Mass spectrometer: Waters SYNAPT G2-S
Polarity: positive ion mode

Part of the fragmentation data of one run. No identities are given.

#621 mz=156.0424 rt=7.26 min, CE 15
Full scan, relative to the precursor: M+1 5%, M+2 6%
strong (>30%): 112.0511 120.0188 130.0618 142.0665 156.0437

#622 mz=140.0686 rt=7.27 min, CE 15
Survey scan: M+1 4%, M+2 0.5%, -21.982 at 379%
strong (>30%): 100.9785 102.0569 140.0686
medium (5-30%): 101.0593

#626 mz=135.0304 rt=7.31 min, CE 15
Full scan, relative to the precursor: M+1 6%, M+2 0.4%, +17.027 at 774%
strong (>30%): 107.0366 110.0357 111.0190 113.8532 113.8984 119.0361 119.8409 122.9934 123.1152 123.8629 126.0351
medium (5-30%): 100.1177 111.9255 126.9609

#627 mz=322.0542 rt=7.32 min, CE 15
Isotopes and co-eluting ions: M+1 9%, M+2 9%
strong (>30%): 117.8516 156.0353 178.0129 182.0115 186.2286 190.0063 195.0263 240.2477 248.9946 259.8187 289.1736
medium (5-30%): 150.0177 186.2236 191.0161 207.0350 207.0658 222.1336 248.9876

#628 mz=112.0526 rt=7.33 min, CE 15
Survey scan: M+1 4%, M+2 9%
strong (>30%): 110.6667 112.1157

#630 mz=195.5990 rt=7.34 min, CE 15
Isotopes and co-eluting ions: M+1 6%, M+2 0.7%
strong (>30%): 100.0767 100.9729 112.0983 137.0571 146.0627 157.0401 158.0492
medium (5-30%): 124.1095 141.0091 141.0145 156.0873 167.0833 172.0617 174.0379 183.1035

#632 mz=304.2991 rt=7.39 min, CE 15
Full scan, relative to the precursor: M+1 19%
strong (>30%): 141.0119 156.0336 174.0419 212.2353 304.2959
medium (5-30%): 104.8706 114.0915 120.9037 125.1338 125.9868 142.0204 187.7715 203.8687 204.0341 212.2424 213.2398 241.9645 290.6907

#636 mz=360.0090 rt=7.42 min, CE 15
strong (>30%): 268.2994
medium (5-30%): 108.0104 109.9881 117.0755 118.0718 190.9874 207.2575 225.1424 246.1809 252.9662 256.1964 265.9860 269.2992 269.3071 282.1301 287.1162 290.1592 305.0813

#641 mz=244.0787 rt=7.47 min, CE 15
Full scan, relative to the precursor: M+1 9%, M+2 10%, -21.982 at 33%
strong (>30%): 102.0564 117.1004 118.9197 123.0837 124.0248 142.0272 146.9437 162.1156 169.0075 186.0076 187.9722 191.0063 196.8634 197.1197 200.1204 226.0661 227.1443 240.1697

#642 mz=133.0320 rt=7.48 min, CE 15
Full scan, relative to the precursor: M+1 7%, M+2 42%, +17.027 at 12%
strong (>30%): 105.0005 110.0457 115.6998

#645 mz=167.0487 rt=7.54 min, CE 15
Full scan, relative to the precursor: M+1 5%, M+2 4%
strong (>30%): 108.0122 126.0219 150.0231 167.0497
medium (5-30%): 110.0059 118.0159 128.0179 129.0177 149.0072 150.0338 151.0257 152.0914
weak (<5%): 103.0545 110.0350 127.1120 137.0493 141.0697 150.0900

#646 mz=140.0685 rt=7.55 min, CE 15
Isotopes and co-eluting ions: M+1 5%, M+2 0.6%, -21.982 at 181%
strong (>30%): 103.0522

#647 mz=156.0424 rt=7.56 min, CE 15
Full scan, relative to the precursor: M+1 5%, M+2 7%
strong (>30%): 113.5806 131.9925 142.0609 153.0687

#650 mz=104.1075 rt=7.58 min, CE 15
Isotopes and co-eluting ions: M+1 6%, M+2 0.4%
strong (>30%): 104.1071
weak (<5%): 101.0511 102.1137

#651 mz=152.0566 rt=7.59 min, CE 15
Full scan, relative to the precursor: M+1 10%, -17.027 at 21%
strong (>30%): 110.0358 135.0284 135.0325 152.0562
medium (5-30%): 107.0370 134.0433 134.0493 136.0163 136.0358

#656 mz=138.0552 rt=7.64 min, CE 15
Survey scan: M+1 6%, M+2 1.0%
strong (>30%): 100.1009 138.0575
medium (5-30%): 107.9403 108.0477 112.0994 112.1422 119.9023 126.9055 128.9388 133.8786 136.0354

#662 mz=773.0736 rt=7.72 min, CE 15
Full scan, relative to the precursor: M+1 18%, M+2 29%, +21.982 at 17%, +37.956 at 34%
strong (>30%): 148.0042 273.0179 398.0318
medium (5-30%): 275.0143 400.0327 523.0447
weak (<5%): 149.0070 399.0334 524.0499 525.0414

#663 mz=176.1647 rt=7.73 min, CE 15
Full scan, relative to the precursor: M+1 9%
strong (>30%): 121.1275 125.9100 176.1610 176.1681

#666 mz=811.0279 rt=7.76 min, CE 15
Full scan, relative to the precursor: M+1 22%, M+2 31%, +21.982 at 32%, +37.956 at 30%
strong (>30%): 185.9594 310.9726 435.9860
medium (5-30%): 187.9569 435.9770 437.9806 560.9989
weak (<5%): 186.9629 297.1539 311.9705 312.9605 312.9690 312.9766 314.0469 332.9600 370.4286 581.9683 686.0231

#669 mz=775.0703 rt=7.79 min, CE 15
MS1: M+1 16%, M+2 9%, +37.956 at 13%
strong (>30%): 148.0038 273.0181 398.0319
medium (5-30%): 149.0080 149.9970 150.0011 275.0146 399.0351 400.0263 523.0436 525.0416
weak (<5%): 274.0142 274.0240 524.0513 526.0458

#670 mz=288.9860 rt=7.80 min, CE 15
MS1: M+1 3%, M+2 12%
strong (>30%): 163.9684
medium (5-30%): 238.2137 275.2195
weak (<5%): 100.0043 110.0977 130.0646 151.1193 162.0954 165.9638 171.0800 181.9780 182.1662 188.1066 195.0755 205.1642 246.1116 271.9551 272.9544

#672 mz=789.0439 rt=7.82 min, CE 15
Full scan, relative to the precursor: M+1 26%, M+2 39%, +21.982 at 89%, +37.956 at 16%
strong (>30%): 163.9778 288.9862 413.9991
medium (5-30%): 165.9754 290.9875 414.9922 415.9932 416.0056 539.0041 539.0223 541.0121 664.0285
weak (<5%): 289.9868 289.9950 290.9800 306.9912 415.0056 540.0137

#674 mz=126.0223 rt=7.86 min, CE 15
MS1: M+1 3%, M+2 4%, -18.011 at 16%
strong (>30%): 120.8635 126.0206
medium (5-30%): 100.0359 107.9529 108.0045 108.0126 110.1500 110.9844 121.8695

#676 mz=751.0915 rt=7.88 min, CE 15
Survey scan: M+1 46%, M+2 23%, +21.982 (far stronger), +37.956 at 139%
strong (>30%): 126.0225 251.0369
medium (5-30%): 108.0111 376.0493
weak (<5%): 127.0253 128.0181 128.0231 252.0392 468.8494 503.0646 626.0825 647.7086 675.0714

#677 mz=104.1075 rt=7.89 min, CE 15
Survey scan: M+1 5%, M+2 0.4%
strong (>30%): 104.1067
medium (5-30%): 104.2917

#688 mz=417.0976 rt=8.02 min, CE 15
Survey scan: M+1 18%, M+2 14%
strong (>30%): 169.9864 330.0298
medium (5-30%): 149.0238 163.9678 164.9276 165.9600 165.9650 165.9715 167.9638 199.1022 230.2270 290.9809 292.9759 314.0358 332.0243 343.0614 378.2047 400.9802

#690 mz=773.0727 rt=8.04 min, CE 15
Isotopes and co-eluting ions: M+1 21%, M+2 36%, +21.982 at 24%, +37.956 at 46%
strong (>30%): 148.0036 273.0172 398.0332
medium (5-30%): 523.0482
weak (<5%): 399.0329 400.0237 400.0335 523.0319 523.0587 525.0374

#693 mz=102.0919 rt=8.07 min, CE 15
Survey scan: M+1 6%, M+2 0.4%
strong (>30%): 102.0920

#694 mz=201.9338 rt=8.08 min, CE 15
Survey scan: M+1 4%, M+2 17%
strong (>30%): 160.0766 163.9679
medium (5-30%): 100.0028 126.0522 134.9414 143.0312 144.0546 144.1045 145.0514 157.0774 158.9918 160.0661 161.0589 184.0628

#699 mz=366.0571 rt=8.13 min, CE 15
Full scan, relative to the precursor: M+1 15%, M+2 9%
strong (>30%): 116.1072 118.0614 118.0658 128.0659 132.0825 146.0583 166.1349 169.0960 170.0556 172.0106 178.1352 184.0751 201.9339 203.9297 210.0890 236.0481 322.8192 324.3213

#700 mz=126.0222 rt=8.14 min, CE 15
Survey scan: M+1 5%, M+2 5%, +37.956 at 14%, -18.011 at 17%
strong (>30%): 126.0247

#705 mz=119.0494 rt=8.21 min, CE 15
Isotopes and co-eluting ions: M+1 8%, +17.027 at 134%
strong (>30%): 102.0916
medium (5-30%): 119.0490

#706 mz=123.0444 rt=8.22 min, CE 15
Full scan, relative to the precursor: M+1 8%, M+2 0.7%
strong (>30%): 104.0560

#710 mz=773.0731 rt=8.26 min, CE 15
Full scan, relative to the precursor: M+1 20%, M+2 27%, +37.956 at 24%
strong (>30%): 148.0039 273.0177 398.0313
medium (5-30%): 399.0330 400.0280 523.0452
weak (<5%): 149.0048 149.9998 274.0170 274.0232 275.0151 524.0481 525.0425

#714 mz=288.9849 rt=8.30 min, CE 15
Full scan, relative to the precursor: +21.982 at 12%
strong (>30%): 163.9686
medium (5-30%): 100.0085 112.0808 151.0752 164.9684 204.1245 260.1054
weak (<5%): 111.0930 157.0918 159.0320 167.0833 167.9582 172.0538 176.0789 181.9822 191.1085 213.2703 229.1557

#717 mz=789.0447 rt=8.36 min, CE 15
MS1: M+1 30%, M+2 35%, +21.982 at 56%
strong (>30%): 163.9779 288.9856 413.9995
medium (5-30%): 165.9746 290.9780 415.0092 415.9963 539.0175
weak (<5%): 289.9913 290.9902 414.9960 415.9821 540.0334 541.0053 541.0193 664.0238 789.0507

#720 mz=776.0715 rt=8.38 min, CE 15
strong (>30%): 148.0040 273.0178 400.0282
medium (5-30%): 149.0079 149.9995 274.0209 275.0145 398.0279 398.0395 399.0361 523.0461 525.0419 525.0530
weak (<5%): 399.0269 475.1683 526.0416 527.0466 774.3946

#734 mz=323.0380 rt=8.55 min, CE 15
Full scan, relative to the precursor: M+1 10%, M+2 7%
strong (>30%): 110.0723 124.1275 131.0631 142.9498 147.0689 149.0715 150.8418 154.9096 160.0718 179.1207 186.2263 213.0864 224.7559 227.9400 235.0977 261.1614 305.1805 323.0415

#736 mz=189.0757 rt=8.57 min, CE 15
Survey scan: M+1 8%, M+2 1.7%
strong (>30%): 109.0493 109.0540 115.0408 118.0648 121.0079 122.0978 123.0133 129.1003 133.0139 133.0515 134.0387 143.0704 145.9794 146.0977 147.0656 147.9923 150.9513 176.0682

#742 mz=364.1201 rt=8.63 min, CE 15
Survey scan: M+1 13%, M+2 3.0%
strong (>30%): 143.0313 244.0784 364.1195
medium (5-30%): 124.0366 245.0805
weak (<5%): 119.0476 144.0798 146.0597 188.0719 217.9610 229.0980

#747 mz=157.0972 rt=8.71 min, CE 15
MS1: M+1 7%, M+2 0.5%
strong (>30%): 157.0972
medium (5-30%): 103.0567 111.0559 111.0954 112.0758 112.0878 116.0705 123.0515 130.0636 140.0488 141.0688 142.8117

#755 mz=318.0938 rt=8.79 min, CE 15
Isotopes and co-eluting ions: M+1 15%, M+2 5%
strong (>30%): 121.0650 150.0825 156.0764 157.0774 190.0934 199.0810 200.0746 201.1143 202.1171 202.1486 215.0568 219.0593 240.0568 248.9906 259.2192 260.1516 278.1240 302.2169

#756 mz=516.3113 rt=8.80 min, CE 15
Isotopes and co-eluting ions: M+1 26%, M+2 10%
strong (>30%): 417.2442 516.3116
medium (5-30%): 175.1186 257.1606 399.2357 418.2471
weak (<5%): 112.0874 115.0871 116.0720 156.1137 158.0941 173.1291 214.1540 253.1657 271.1758 288.2026 387.2336 419.2438

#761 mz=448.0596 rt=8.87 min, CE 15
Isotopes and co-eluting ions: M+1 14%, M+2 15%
strong (>30%): 120.0807 139.0547 146.0692 164.9891 176.1158 192.1127 201.1029 208.0882 220.1035 220.1077 268.0421 304.9901 305.0008 390.2358
medium (5-30%): 164.9786 181.0235 266.0878 360.1907

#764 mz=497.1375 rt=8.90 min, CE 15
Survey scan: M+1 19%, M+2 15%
strong (>30%): 268.0509
medium (5-30%): 127.0329 164.9884 180.9830 186.1057 194.0148 209.0378 224.0611 269.0535 270.0481
weak (<5%): 166.9861 187.1083 208.9785

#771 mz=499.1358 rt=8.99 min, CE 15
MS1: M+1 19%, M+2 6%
strong (>30%): 186.1054 268.0510 269.0544 270.0490
medium (5-30%): 127.0332 164.9885 166.9829 166.9897 180.9828 181.9857 182.9801 187.1103 188.1018 209.0405 211.0351 225.0655 226.0596 271.0523

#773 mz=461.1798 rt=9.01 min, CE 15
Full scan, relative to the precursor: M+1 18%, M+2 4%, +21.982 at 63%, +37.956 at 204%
strong (>30%): 127.0321 186.1052 187.1101 188.1018 230.0930
medium (5-30%): 128.0353 129.0274 184.0906 185.0949 186.0875 187.0882 187.0952 187.1044 230.1025 231.0993 232.0869 232.0951 273.0478

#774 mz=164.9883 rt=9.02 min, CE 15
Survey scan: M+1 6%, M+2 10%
strong (>30%): 110.0835 135.0491 137.0706 149.0393 149.1085 151.0599
medium (5-30%): 131.0612

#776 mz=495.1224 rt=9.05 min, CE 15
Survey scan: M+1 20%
strong (>30%): 164.9883 207.0225 268.0509 304.9923 320.9861
medium (5-30%): 180.9832 186.1060 208.0246 208.9769 222.0457 223.0536 224.0614 269.0525 306.9902 376.9784 392.0580 408.0538 436.0484

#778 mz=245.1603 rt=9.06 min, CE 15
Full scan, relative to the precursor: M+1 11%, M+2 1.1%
strong (>30%): 113.1081 184.0914
medium (5-30%): 112.0781 114.0928 114.1099 115.0880 116.0727 141.0119 158.0815 158.1292 168.0587 185.0948 245.1635
weak (<5%): 116.0674 125.0145 158.0999 169.0708 185.0661

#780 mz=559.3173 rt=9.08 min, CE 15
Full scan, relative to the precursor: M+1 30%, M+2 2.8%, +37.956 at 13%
strong (>30%): 559.3187
medium (5-30%): 115.0864 120.0820 126.0597 166.0961 167.1274 211.1194 225.1725 226.1726 294.0243 303.7986 341.1851 341.1955 409.2544 426.2756 454.2733 456.2370 472.7979

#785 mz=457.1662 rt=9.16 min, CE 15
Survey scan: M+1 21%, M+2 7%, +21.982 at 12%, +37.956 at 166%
strong (>30%): 184.0905
medium (5-30%): 113.1079 125.0177 185.0970 212.2398 310.1068 326.1131 327.1080 366.4090
weak (<5%): 166.0691 186.1012 217.1308 228.0759 242.0948 310.1194 326.1033 328.1097 339.0226

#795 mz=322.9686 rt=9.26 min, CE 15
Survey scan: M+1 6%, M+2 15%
strong (>30%): 221.2630 230.9229 241.9894 290.0074 322.9689
medium (5-30%): 118.0648 141.1049 148.0768 172.0898 175.1225 176.1080 191.1496 192.1147 231.1051 232.9254 240.1681 250.9743 309.8484

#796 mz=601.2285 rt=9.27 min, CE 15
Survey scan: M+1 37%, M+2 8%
strong (>30%): 176.8756
medium (5-30%): 178.8703 243.9439 250.8075 262.0383 329.1650 390.1513 392.0916 415.1098 419.1103 433.1197 482.1245 492.1517 500.2089 553.1639 583.2706 592.6193 601.2280

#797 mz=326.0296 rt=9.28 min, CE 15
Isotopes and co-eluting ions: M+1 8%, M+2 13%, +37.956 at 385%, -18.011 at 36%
strong (>30%): 241.9868 292.0050
medium (5-30%): 118.0825 124.0488 135.0279 139.0470 154.0706 155.0288 178.0202 184.2037 186.2208 187.2267 194.0863 197.0811 241.9955 251.1475 290.0063 313.2393

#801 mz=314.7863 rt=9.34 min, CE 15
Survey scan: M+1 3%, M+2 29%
strong (>30%): 176.8751
medium (5-30%): 178.8726
weak (<5%): 136.8826 294.0338

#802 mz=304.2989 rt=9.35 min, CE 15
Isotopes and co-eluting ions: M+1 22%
strong (>30%): 212.2373 304.2991
medium (5-30%): 114.0376 144.0679 213.2309 213.2385 231.9682 250.8108
weak (<5%): 112.0878 118.0634 157.0764 160.0435 176.8837 198.2179 200.0361 202.0562 212.8480 262.1515

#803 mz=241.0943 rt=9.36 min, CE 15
strong (>30%): 114.0532 122.0843 140.0670 142.0498 143.0744 147.0901 152.0945 169.0844 185.0916 198.1130 199.1241 213.1389 228.9993

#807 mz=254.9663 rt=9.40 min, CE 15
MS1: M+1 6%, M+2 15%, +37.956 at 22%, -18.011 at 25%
strong (>30%): 136.9418 137.7435 145.8799 165.6556 191.4252 195.1051

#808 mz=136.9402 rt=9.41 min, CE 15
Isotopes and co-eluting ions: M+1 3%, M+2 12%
strong (>30%): 136.9409
